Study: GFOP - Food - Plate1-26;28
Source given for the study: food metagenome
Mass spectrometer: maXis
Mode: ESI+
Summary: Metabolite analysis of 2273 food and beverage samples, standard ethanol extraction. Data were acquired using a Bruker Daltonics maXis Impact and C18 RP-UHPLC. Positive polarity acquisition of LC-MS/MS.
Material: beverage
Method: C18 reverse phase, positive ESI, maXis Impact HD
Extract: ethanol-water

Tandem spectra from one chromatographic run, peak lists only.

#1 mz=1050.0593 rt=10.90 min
# dominant (>30%)
307.263
# intermediate (5-30%)
133.087, 263.238, 308.268, 1046.245, 1046.749, 1047.255, 1047.755, 1048.260, 1050.058

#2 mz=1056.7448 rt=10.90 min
# dominant (>30%)
307.263
# intermediate (5-30%)
89.061, 133.087, 177.112, 195.123, 239.149, 245.226, 263.237, 283.173, 308.267

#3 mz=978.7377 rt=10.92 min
# dominant (>30%)
307.264
# intermediate (5-30%)
133.085, 245.226, 263.237, 308.267, 309.276, 975.678, 976.015, 976.346, 976.678

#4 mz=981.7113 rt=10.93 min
# dominant (>30%)
307.263
# intermediate (5-30%)
133.086, 177.112, 245.226, 263.237, 308.267, 309.277, 979.707, 980.207, 981.716

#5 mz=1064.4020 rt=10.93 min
# dominant (>30%)
307.263
# intermediate (5-30%)
89.061, 133.086, 177.113, 195.122, 239.150, 245.226, 263.237, 308.267, 1064.395

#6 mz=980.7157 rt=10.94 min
# dominant (>30%)
307.263, 980.712
# intermediate (5-30%)
133.085, 245.226, 263.237, 308.267
# minor (<5%)
177.112, 309.273, 701.391, 976.680

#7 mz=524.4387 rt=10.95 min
# dominant (>30%)
165.091, 191.138, 522.599
# intermediate (5-30%)
166.095, 192.139, 254.284
# minor (<5%)
148.098, 492.550

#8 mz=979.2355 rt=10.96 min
# dominant (>30%)
307.264
# intermediate (5-30%)
133.086, 245.226, 263.237, 308.267, 309.276, 975.674, 976.008, 976.345, 976.679

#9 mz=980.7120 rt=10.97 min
# dominant (>30%)
307.264, 980.711
# intermediate (5-30%)
133.086, 245.227, 263.236, 308.268, 309.276
# minor (<5%)
177.112, 195.123, 701.392

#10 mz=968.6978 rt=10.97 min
# dominant (>30%)
307.263
# intermediate (5-30%)
133.086, 245.227, 263.237, 308.267, 309.274, 968.705
# minor (<5%)
195.125, 965.997, 966.348

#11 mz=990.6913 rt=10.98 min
# dominant (>30%)
307.264
# intermediate (5-30%)
133.087, 177.112, 245.227, 263.237, 308.267, 309.278, 990.689
# minor (<5%)
195.124, 239.150

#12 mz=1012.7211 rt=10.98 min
# dominant (>30%)
307.263
# intermediate (5-30%)
133.087, 177.112, 245.226, 263.237, 308.266, 309.275
# minor (<5%)
195.122, 239.149, 283.175

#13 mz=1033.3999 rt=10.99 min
# dominant (>30%)
307.263
# intermediate (5-30%)
89.061, 133.086, 177.113, 239.149, 245.227, 263.238, 283.176, 308.267
# minor (<5%)
309.275

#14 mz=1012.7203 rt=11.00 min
# dominant (>30%)
307.263
# intermediate (5-30%)
133.085, 177.113, 245.226, 263.237, 283.175, 308.267, 309.275
# minor (<5%)
239.149, 264.242

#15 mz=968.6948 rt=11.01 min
# dominant (>30%)
307.264
# intermediate (5-30%)
133.086, 177.112, 245.227, 263.237, 308.268, 309.276, 966.006, 968.704
# minor (<5%)
966.338

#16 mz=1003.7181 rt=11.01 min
# dominant (>30%)
307.263
# intermediate (5-30%)
133.087, 177.113, 239.149, 245.226, 263.236, 308.267, 309.278, 1001.720, 1003.729

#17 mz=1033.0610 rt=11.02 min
# dominant (>30%)
307.264
# intermediate (5-30%)
89.061, 133.086, 177.113, 239.149, 245.227, 263.237, 308.267
# minor (<5%)
283.177, 309.273

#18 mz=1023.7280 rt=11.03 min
# dominant (>30%)
307.263
# intermediate (5-30%)
133.087, 177.112, 245.227, 263.238, 308.266, 1020.038, 1020.372, 1020.709, 1023.730

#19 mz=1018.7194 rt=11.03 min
# dominant (>30%)
307.263
# intermediate (5-30%)
133.086, 177.112, 245.226, 263.236, 308.267, 309.274
# minor (<5%)
89.060, 239.147, 283.175

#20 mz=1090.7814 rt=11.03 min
# dominant (>30%)
307.263
# intermediate (5-30%)
133.086, 177.113, 245.224, 263.238, 308.268, 309.276, 311.297, 965.549, 1090.776

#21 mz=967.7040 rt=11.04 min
# dominant (>30%)
307.263
# intermediate (5-30%)
133.087, 245.225, 263.237, 308.267, 309.278, 966.006, 967.704
# minor (<5%)
177.114, 965.668

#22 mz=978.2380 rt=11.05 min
# dominant (>30%)
307.263
# intermediate (5-30%)
133.086, 245.225, 263.238, 308.265, 309.276, 975.676, 976.011, 976.347, 976.680

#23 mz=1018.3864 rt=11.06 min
# dominant (>30%)
307.264
# intermediate (5-30%)
133.085, 177.112, 245.227, 263.237, 308.266, 309.276
# minor (<5%)
89.061, 195.124, 283.174

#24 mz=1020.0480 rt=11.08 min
# dominant (>30%)
307.263
# intermediate (5-30%)
133.086, 177.113, 239.150, 245.226, 263.237, 308.267, 309.272, 1020.037
# minor (<5%)
89.061

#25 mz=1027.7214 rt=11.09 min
# dominant (>30%)
307.263
# intermediate (5-30%)
133.086, 177.112, 263.237, 308.268, 1023.733, 1024.237, 1024.733, 1025.237, 1025.744

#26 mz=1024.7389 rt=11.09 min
# dominant (>30%)
307.264
# intermediate (5-30%)
89.061, 133.087, 177.113, 195.122, 245.224, 263.238, 308.267, 1020.708, 1024.735

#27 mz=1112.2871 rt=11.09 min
# dominant (>30%)
307.263, 1112.287
# intermediate (5-30%)
133.087, 177.113, 245.226, 263.236, 308.267, 309.275, 1009.573, 1108.764

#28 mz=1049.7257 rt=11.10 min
# dominant (>30%)
307.263, 1046.750, 1047.253, 1049.719
# intermediate (5-30%)
133.086, 245.226, 263.237, 308.267, 1046.244, 1047.757

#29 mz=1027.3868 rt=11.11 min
# dominant (>30%)
307.264
# intermediate (5-30%)
133.087, 177.113, 263.236, 308.266, 1023.735, 1024.233, 1024.732, 1025.239, 1025.745

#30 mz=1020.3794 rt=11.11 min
# dominant (>30%)
307.264
# intermediate (5-30%)
89.060, 133.086, 177.112, 245.226, 263.237, 308.267, 1020.371
# minor (<5%)
283.174, 309.274

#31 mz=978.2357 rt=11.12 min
# dominant (>30%)
307.263
# intermediate (5-30%)
133.085, 245.226, 263.237, 308.266, 309.276, 975.673, 976.013, 976.345, 976.680

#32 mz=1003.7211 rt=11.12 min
# dominant (>30%)
307.263
# intermediate (5-30%)
133.086, 177.112, 245.226, 263.237, 308.267, 309.274, 1001.716, 1003.727
# minor (<5%)
283.175

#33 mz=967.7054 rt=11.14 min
# dominant (>30%)
307.263
# intermediate (5-30%)
133.087, 245.227, 263.238, 308.267, 967.707
# minor (<5%)
195.123, 309.277, 965.666, 965.998

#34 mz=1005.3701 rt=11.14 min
# dominant (>30%)
307.264
# intermediate (5-30%)
133.087, 263.236, 308.267, 1001.718, 1002.225, 1002.723, 1003.225, 1003.733, 1005.361

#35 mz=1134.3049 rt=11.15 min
# dominant (>30%)
307.263, 1134.299
# intermediate (5-30%)
133.087, 177.111, 245.226, 263.239, 308.266, 309.278, 1053.596, 1131.814

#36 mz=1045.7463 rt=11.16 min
# dominant (>30%)
307.263
# intermediate (5-30%)
133.086, 195.124, 239.149, 245.226, 263.236, 283.175, 308.267, 309.276, 1045.743

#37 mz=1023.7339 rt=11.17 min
# dominant (>30%)
307.264
# intermediate (5-30%)
133.087, 263.238, 308.267, 1019.707, 1020.035, 1020.374, 1020.707, 1021.041, 1023.732

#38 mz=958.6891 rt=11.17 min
# dominant (>30%)
307.263
# intermediate (5-30%)
133.087, 177.113, 245.226, 263.237, 308.267, 657.367, 958.702
# minor (<5%)
309.277, 701.389

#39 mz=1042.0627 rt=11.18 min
# dominant (>30%)
307.263
# intermediate (5-30%)
133.087, 177.112, 245.226, 263.237, 283.175, 308.267
# minor (<5%)
89.061, 239.147, 309.279

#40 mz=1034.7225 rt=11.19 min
# dominant (>30%)
307.263, 1034.712
# intermediate (5-30%)
133.086, 177.113, 239.149, 245.226, 263.237, 283.174, 308.267
# minor (<5%)
865.639

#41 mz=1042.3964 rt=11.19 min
# dominant (>30%)
307.263
# intermediate (5-30%)
133.086, 177.113, 239.148, 245.226, 263.237, 283.174, 308.267, 309.277
# minor (<5%)
195.122

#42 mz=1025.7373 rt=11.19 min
# dominant (>30%)
307.264, 1024.234
# intermediate (5-30%)
133.087, 177.112, 239.150, 245.226, 263.237, 308.266, 1023.732, 1025.741

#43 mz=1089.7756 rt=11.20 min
# dominant (>30%)
307.263, 1089.769
# intermediate (5-30%)
133.086, 177.112, 245.226, 263.238, 308.266, 309.276, 311.293, 1087.748

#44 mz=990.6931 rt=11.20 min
# dominant (>30%)
307.264
# intermediate (5-30%)
133.087, 177.112, 245.227, 263.235, 308.267, 309.276, 990.687
# minor (<5%)
195.123, 239.150

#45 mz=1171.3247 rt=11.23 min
# dominant (>30%)
307.264, 1171.316
# intermediate (5-30%)
133.086, 177.112, 245.225, 263.236, 308.267, 309.275
# minor (<5%)
281.247, 739.468

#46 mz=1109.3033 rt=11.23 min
# dominant (>30%)
307.263
# intermediate (5-30%)
133.085, 245.226, 263.237, 308.267, 1105.275, 1105.781, 1106.286, 1106.790, 1107.296

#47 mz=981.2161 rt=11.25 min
# dominant (>30%)
307.263, 981.215
# intermediate (5-30%)
133.086, 245.227, 263.238, 264.241, 308.267, 309.276, 979.706
# minor (<5%)
701.392

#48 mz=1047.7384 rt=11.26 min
# dominant (>30%)
307.263
# intermediate (5-30%)
133.087, 195.124, 239.149, 245.225, 263.237, 283.176, 308.265, 309.275, 1045.741

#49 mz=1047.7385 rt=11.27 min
# dominant (>30%)
307.263
# intermediate (5-30%)
133.086, 177.112, 195.122, 239.150, 263.237, 283.174, 308.267, 309.276, 1045.744

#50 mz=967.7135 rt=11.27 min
# dominant (>30%)
307.263
# intermediate (5-30%)
133.086, 177.111, 245.225, 263.237, 308.267, 309.274, 965.676, 965.999, 967.707

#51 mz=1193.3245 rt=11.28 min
# dominant (>30%)
307.263, 1193.330
# intermediate (5-30%)
133.086, 177.111, 245.227, 263.237, 308.267, 309.280, 761.479, 1190.827

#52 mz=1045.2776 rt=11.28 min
# dominant (>30%)
307.264
# intermediate (5-30%)
133.087, 177.111, 195.123, 239.148, 245.226, 263.237, 283.174, 308.266
# minor (<5%)
309.275

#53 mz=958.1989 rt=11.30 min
# dominant (>30%)
307.263
# intermediate (5-30%)
133.086, 245.225, 263.237, 308.268, 309.272, 657.367, 958.192
# minor (<5%)
177.112, 701.393

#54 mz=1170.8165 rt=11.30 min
# dominant (>30%)
307.262, 1170.817
# intermediate (5-30%)
133.086, 177.112, 245.226, 263.237, 308.268, 309.277, 739.460, 1167.127

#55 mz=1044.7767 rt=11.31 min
# dominant (>30%)
307.263
# intermediate (5-30%)
133.086, 177.113, 195.124, 239.150, 245.226, 263.237, 283.174, 308.267, 309.273

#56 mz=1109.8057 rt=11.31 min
# dominant (>30%)
307.263
# intermediate (5-30%)
133.086, 245.226, 263.236, 308.265, 309.277, 1009.575, 1106.782, 1107.293, 1107.774

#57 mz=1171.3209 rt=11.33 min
# dominant (>30%)
307.264, 1171.319
# intermediate (5-30%)
133.086, 177.112, 245.227, 263.239, 308.267, 309.276, 739.966
# minor (<5%)
739.462

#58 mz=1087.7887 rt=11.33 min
# dominant (>30%)
307.263
# intermediate (5-30%)
133.086, 177.111, 245.226, 263.238, 308.265, 309.279, 311.293, 965.546, 1083.773

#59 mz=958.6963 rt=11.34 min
# dominant (>30%)
307.264, 958.695
# intermediate (5-30%)
133.086, 239.149, 245.225, 263.237, 308.265, 309.275
# minor (<5%)
195.121, 657.365

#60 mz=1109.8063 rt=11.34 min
# dominant (>30%)
307.263
# intermediate (5-30%)
133.086, 263.237, 308.267, 309.278, 1009.580, 1106.790, 1107.293, 1107.780, 1108.092

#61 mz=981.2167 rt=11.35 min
# dominant (>30%)
307.263, 981.216
# intermediate (5-30%)
133.086, 245.227, 263.237, 308.267, 309.277, 979.707
# minor (<5%)
264.241, 701.398

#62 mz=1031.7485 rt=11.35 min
# dominant (>30%)
307.264
# intermediate (5-30%)
133.086, 239.149, 245.226, 263.237, 283.175, 308.267, 309.272
# minor (<5%)
177.112, 629.423

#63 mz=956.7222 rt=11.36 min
# dominant (>30%)
307.263
# intermediate (5-30%)
89.060, 133.088, 177.111, 245.226, 263.237, 264.243, 308.266, 309.277
# minor (<5%)
701.394

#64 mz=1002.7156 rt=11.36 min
# dominant (>30%)
307.263
# intermediate (5-30%)
133.086, 245.227, 263.238, 308.265, 309.277, 311.296, 745.412, 1002.722
# minor (<5%)
264.242

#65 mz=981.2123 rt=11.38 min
# dominant (>30%)
307.263, 981.212
# intermediate (5-30%)
133.087, 245.225, 263.237, 308.267, 309.276, 979.707
# minor (<5%)
95.086, 177.114

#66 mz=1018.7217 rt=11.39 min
# dominant (>30%)
307.263
# intermediate (5-30%)
89.061, 133.088, 177.112, 245.226, 263.237, 308.266, 909.662
# minor (<5%)
239.150, 789.440

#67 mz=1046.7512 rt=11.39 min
# dominant (>30%)
307.264, 1046.751
# intermediate (5-30%)
89.060, 133.086, 177.112, 239.148, 245.227, 263.236, 283.176, 308.266

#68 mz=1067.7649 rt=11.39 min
# dominant (>30%)
307.263, 1067.758
# intermediate (5-30%)
133.086, 245.228, 263.237, 308.267, 1064.062, 1064.400, 1064.738, 1065.067

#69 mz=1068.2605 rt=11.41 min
# dominant (>30%)
307.263, 1068.259
# intermediate (5-30%)
133.087, 177.112, 263.236, 308.265, 1064.056, 1064.396, 1064.733, 1065.073

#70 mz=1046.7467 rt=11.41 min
# dominant (>30%)
307.263, 1046.747
# intermediate (5-30%)
89.061, 133.086, 177.112, 239.148, 245.226, 263.237, 283.177, 308.267

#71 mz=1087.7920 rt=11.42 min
# dominant (>30%)
307.263
# intermediate (5-30%)
89.061, 133.086, 177.111, 245.226, 263.237, 308.266, 309.277, 965.552, 1083.762

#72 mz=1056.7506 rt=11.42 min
# dominant (>30%)
307.264
# intermediate (5-30%)
133.088, 177.112, 239.151, 245.226, 263.237, 283.176, 308.267, 309.274, 1056.756

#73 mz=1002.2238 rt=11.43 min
# dominant (>30%)
307.263
# intermediate (5-30%)
133.087, 177.112, 195.124, 245.226, 263.238, 308.267, 309.277, 1002.221
# minor (<5%)
283.173

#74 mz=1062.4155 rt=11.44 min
# dominant (>30%)
307.264
# intermediate (5-30%)
133.087, 177.113, 245.227, 263.240, 308.267, 309.275, 921.520, 1058.749, 1060.758

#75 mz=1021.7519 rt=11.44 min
# dominant (>30%)
307.263, 1020.039
# intermediate (5-30%)
133.088, 177.112, 195.124, 245.227, 263.236, 308.267, 309.274, 1019.707

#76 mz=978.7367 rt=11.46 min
# dominant (>30%)
307.263
# intermediate (5-30%)
133.086, 245.227, 263.236, 308.266, 975.676, 976.013, 976.346, 976.682
# minor (<5%)
95.086

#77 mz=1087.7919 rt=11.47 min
# dominant (>30%)
307.264
# intermediate (5-30%)
133.085, 177.113, 245.228, 263.237, 308.267, 309.278, 311.294, 636.409, 965.556

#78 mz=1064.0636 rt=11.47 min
# dominant (>30%)
307.263
# intermediate (5-30%)
133.087, 245.227, 263.237, 308.267, 311.295, 921.527, 1060.760, 1061.260, 1064.063

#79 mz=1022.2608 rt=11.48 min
# dominant (>30%)
307.264, 1020.037, 1020.371
# intermediate (5-30%)
133.086, 177.111, 245.227, 263.237, 308.266, 1019.706, 1020.705

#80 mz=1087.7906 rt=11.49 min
# dominant (>30%)
307.263
# intermediate (5-30%)
133.086, 177.112, 245.226, 263.235, 308.266, 309.278, 636.406, 965.548, 1085.283

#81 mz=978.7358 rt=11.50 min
# dominant (>30%)
307.264
# intermediate (5-30%)
245.225, 263.237, 308.266, 309.275, 975.676, 976.013, 976.346, 976.684, 977.010

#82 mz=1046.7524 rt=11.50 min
# dominant (>30%)
307.262, 1046.752
# intermediate (5-30%)
133.086, 239.149, 245.226, 263.238, 283.174, 308.268, 309.275
# minor (<5%)
89.061

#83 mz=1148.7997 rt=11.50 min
# dominant (>30%)
307.263, 1148.800
# intermediate (5-30%)
89.061, 133.086, 245.225, 263.238, 283.177, 308.267, 309.280, 717.452

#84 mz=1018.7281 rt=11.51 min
# dominant (>30%)
307.263
# intermediate (5-30%)
133.086, 177.112, 245.226, 263.238, 308.265, 309.274
# minor (<5%)
195.124, 789.450, 1017.227

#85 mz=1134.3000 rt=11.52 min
# dominant (>30%)
307.263, 1134.296
# intermediate (5-30%)
133.086, 177.112, 245.226, 263.236, 308.267, 309.276, 1131.428, 1132.773

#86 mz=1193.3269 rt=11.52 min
# dominant (>30%)
307.263, 308.265, 1193.330
# intermediate (5-30%)
133.087, 177.113, 245.226, 263.238, 309.276, 761.474, 761.982

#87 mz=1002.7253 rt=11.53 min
# dominant (>30%)
307.263
# intermediate (5-30%)
133.087, 177.113, 245.228, 263.236, 308.265, 309.273, 745.417, 1002.719
# minor (<5%)
327.200

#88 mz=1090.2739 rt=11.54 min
# dominant (>30%)
307.263, 1090.272
# intermediate (5-30%)
133.086, 245.226, 263.236, 308.267, 309.276, 965.547, 1087.410, 1087.752

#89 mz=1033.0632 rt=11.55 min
# dominant (>30%)
307.263
# intermediate (5-30%)
133.087, 177.111, 239.148, 245.227, 263.236, 283.175, 308.266
# minor (<5%)
327.202, 865.636

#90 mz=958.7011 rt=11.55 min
# dominant (>30%)
307.264, 958.695
# intermediate (5-30%)
133.086, 245.225, 263.238, 308.265, 309.276
# minor (<5%)
123.116, 177.113, 657.373

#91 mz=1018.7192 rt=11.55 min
# dominant (>30%)
307.264
# intermediate (5-30%)
133.086, 177.112, 245.228, 263.237, 283.177, 308.266, 309.276
# minor (<5%)
89.061, 239.147

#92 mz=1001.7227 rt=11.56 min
# dominant (>30%)
307.264
# intermediate (5-30%)
133.087, 239.151, 245.226, 263.237, 308.267, 1001.717
# minor (<5%)
195.124, 309.276, 745.420

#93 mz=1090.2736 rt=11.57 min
# dominant (>30%)
307.263, 1090.271
# intermediate (5-30%)
133.086, 245.227, 263.236, 308.267, 309.276, 636.907, 965.552, 966.554

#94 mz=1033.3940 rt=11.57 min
# dominant (>30%)
307.264
# intermediate (5-30%)
133.086, 177.112, 239.150, 245.227, 263.237, 283.175, 308.268, 309.274
# minor (<5%)
195.125

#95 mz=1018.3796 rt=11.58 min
# dominant (>30%)
307.264
# intermediate (5-30%)
133.086, 177.112, 245.225, 263.238, 308.266
# minor (<5%)
195.124, 239.150, 283.174, 1015.724

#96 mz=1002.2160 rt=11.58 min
# dominant (>30%)
307.263, 1002.223
# intermediate (5-30%)
89.061, 133.088, 177.114, 245.229, 263.238, 264.240, 308.267, 745.414

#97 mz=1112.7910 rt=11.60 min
# dominant (>30%)
307.263, 1112.789
# intermediate (5-30%)
133.086, 166.090, 177.113, 245.227, 263.238, 308.268, 309.276, 1009.574

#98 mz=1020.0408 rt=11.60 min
# dominant (>30%)
307.263, 1020.035
# intermediate (5-30%)
133.085, 177.113, 239.150, 245.228, 263.236, 308.267
# minor (<5%)
309.278, 789.456

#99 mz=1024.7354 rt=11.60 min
# dominant (>30%)
307.263, 1024.737
# intermediate (5-30%)
133.087, 245.226, 263.238, 308.266, 309.276, 1020.707, 1021.040, 1021.375

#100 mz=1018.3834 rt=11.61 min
# dominant (>30%)
307.263
# intermediate (5-30%)
89.061, 133.086, 177.111, 245.229, 263.238, 283.176, 308.267, 865.634, 1015.228

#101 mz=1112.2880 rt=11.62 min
# dominant (>30%)
307.263, 1112.283
# intermediate (5-30%)
133.086, 144.078, 263.237, 308.268, 309.277, 1009.574, 1108.087, 1108.770

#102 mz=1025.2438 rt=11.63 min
# dominant (>30%)
307.264, 1023.732, 1025.237
# intermediate (5-30%)
89.062, 133.086, 177.112, 245.225, 263.238, 308.268, 309.276

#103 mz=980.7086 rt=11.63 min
# dominant (>30%)
307.263, 980.709
# intermediate (5-30%)
133.085, 245.226, 263.238, 308.267, 309.274, 976.679, 977.015
# minor (<5%)
701.400

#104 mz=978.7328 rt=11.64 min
# dominant (>30%)
307.263
# intermediate (5-30%)
133.085, 245.226, 263.235, 308.268, 975.675, 976.008, 976.346, 976.682, 977.016

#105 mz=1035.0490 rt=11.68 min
# dominant (>30%)
307.264, 1035.047
# intermediate (5-30%)
133.085, 177.113, 195.125, 245.227, 263.236, 308.267, 309.279
# minor (<5%)
283.176

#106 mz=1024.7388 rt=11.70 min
# dominant (>30%)
307.263, 1024.735
# intermediate (5-30%)
133.087, 177.114, 245.225, 263.238, 308.265, 309.274, 1020.699, 1021.043

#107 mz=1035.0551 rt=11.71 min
# dominant (>30%)
307.264, 1035.050
# intermediate (5-30%)
89.061, 133.087, 177.112, 239.150, 245.227, 263.236, 283.177, 308.268

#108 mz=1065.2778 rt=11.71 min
# dominant (>30%)
307.264
# intermediate (5-30%)
133.086, 177.113, 245.228, 263.238, 308.268, 311.294, 614.899, 921.522, 922.530

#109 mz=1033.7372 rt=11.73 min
# dominant (>30%)
307.263
# intermediate (5-30%)
89.062, 133.085, 177.113, 239.147, 245.226, 263.235, 283.174, 308.267, 1033.744

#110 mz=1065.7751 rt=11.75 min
# dominant (>30%)
307.263
# intermediate (5-30%)
133.086, 245.227, 263.236, 308.266, 309.280, 311.294, 921.522, 1063.722, 1064.062

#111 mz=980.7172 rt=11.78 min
# dominant (>30%)
307.263, 980.709
# intermediate (5-30%)
133.085, 165.165, 245.223, 263.239, 308.267, 309.277, 976.680, 977.353

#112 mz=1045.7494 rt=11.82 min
# dominant (>30%)
307.264, 1045.746
# intermediate (5-30%)
133.085, 177.112, 239.152, 245.226, 263.238, 308.264, 309.277, 877.497

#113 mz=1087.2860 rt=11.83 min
# dominant (>30%)
307.263
# intermediate (5-30%)
133.087, 245.227, 263.237, 308.266, 309.278, 965.553, 1083.259, 1083.777, 1085.279

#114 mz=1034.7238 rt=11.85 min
# dominant (>30%)
307.264, 1034.718
# intermediate (5-30%)
133.086, 177.111, 195.122, 239.150, 245.225, 263.236, 283.175, 308.268

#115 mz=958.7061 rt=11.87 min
# dominant (>30%)
307.264, 958.698
# intermediate (5-30%)
89.060, 133.088, 195.124, 245.225, 263.237, 308.267, 701.405
# minor (<5%)
956.632

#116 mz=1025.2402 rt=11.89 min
# dominant (>30%)
307.262, 1023.729, 1025.238
# intermediate (5-30%)
133.085, 177.112, 195.125, 263.238, 283.177, 308.267, 1021.368

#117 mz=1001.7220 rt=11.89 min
# dominant (>30%)
307.264, 1001.714
# intermediate (5-30%)
133.086, 177.110, 245.224, 263.239, 308.266, 309.278, 311.297, 745.424

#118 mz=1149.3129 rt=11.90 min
# dominant (>30%)
307.263, 1149.306
# intermediate (5-30%)
133.086, 177.117, 245.231, 263.237, 308.268, 309.275, 717.951, 1127.647
